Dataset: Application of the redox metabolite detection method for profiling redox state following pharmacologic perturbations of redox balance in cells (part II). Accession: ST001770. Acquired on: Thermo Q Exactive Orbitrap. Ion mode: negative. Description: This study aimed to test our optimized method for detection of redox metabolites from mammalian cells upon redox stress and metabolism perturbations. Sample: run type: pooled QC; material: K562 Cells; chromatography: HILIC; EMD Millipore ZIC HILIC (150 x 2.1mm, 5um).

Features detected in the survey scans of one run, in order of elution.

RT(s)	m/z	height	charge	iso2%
568	284.268	4.6e4	-	-
568	225.150	4.3e4	-	-
568	265.148	3.9e4	-	-
568	261.073	3.8e4	-	-
568	527.075	3.6e4	-	-
568	242.176	3.3e4	-	-
568	573.059	3.1e4	-	-
568	276.979	3.0e4	-	-
570	327.034	5.7e4	-	-
571	135.945	1.6e5	-	-
571	256.236	1.0e5	-	-
571	105.936	6.3e4	-	-
571	119.035	6.1e4	-	-
571	593.037	5.5e4	-	-
571	105.046	4.8e4	-	-
571	432.968	4.6e4	-	-
571	236.987	4.4e4	-	-
571	263.958	4.2e4	-	-
571	241.145	4.1e4	-	-
571	464.992	3.8e4	-	-
571	269.212	3.4e4	-	-
571	312.172	3.2e4	-	-
571	353.044	2.8e4	-	-
571	288.917	2.6e4	-	-
573	353.054	1.9e5	1	-
573	228.997	1.1e5	-	-
573	156.943	9.9e4	-	-
573	122.968	9.0e4	-	-
573	175.051	7.8e4	-	-
573	105.019	6.4e4	-	-
573	346.057	5.6e4	-	-
573	277.145	5.5e4	-	-
573	206.989	5.5e4	-	-
573	185.118	4.7e4	-	-
573	228.205	3.8e4	-	-
573	395.969	3.8e4	-	-
573	235.004	3.7e4	-	-
573	222.915	3.3e4	-	-
573	226.997	3.2e4	-	-
573	234.158	3.1e4	-	-
573	417.004	3.1e4	-	-
573	223.076	2.8e4	-	-
573	536.030	2.7e4	-	-
574	402.056	4.5e4	-	-
575	134.047	1.6e5	-	-
575	118.041	8.9e4	-	-
575	412.063	7.8e4	-	-
575	131.036	6.4e4	-	-
575	173.082	4.3e4	-	-
575	578.089	4.2e4	-	-
575	250.978	4.1e4	-	-
575	380.061	4.0e4	-	-
575	221.118	3.7e4	-	-
575	397.130	3.0e4	-	-
575	127.051	3.0e4	-	-
575	371.083	2.8e4	-	-
577	390.081	1.7e5	-	-
577	99.009	1.6e5	-	-
577	173.009	9.6e4	-	-
577	534.123	8.8e4	1	-
577	358.092	7.1e4	-	-
577	556.107	5.9e4	-	-
577	213.186	5.7e4	-	-
577	136.962	5.3e4	-	-
577	236.031	5.3e4	-	-
577	133.087	4.7e4	-	-
577	344.049	4.4e4	-	-
577	549.109	4.1e4	-	-
577	292.192	3.8e4	-	-
577	431.031	3.8e4	-	-
577	249.171	3.5e4	-	-
577	380.074	3.5e4	-	-
577	394.053	3.3e4	-	-
577	279.233	3.3e4	-	-
577	339.058	3.2e4	-	-
577	336.327	2.9e4	-	-
577	293.042	2.9e4	-	-
577	418.021	2.8e4	-	-
577	274.950	2.8e4	-	-
579	338.074	1.5e5	-	-
579	241.218	1.2e5	-	-
579	366.043	7.7e4	-	-
579	269.249	6.3e4	-	-
579	320.063	5.9e4	-	-
579	330.116	5.4e4	-	-
579	246.064	5.1e4	-	-
579	688.214	5.1e4	-	-
579	397.116	5.0e4	-	-
579	185.082	4.9e4	-	-
579	360.025	4.3e4	-	-
579	307.074	4.1e4	-	-
579	459.327	3.8e4	-	-
579	229.959	3.5e4	-	-
579	505.144	3.3e4	-	-
579	563.141	3.2e4	-	-
579	242.176	3.1e4	-	-
579	221.082	2.9e4	-	-
579	383.084	2.9e4	-	-
579	236.125	2.9e4	-	-
579	265.148	2.8e4	-	-
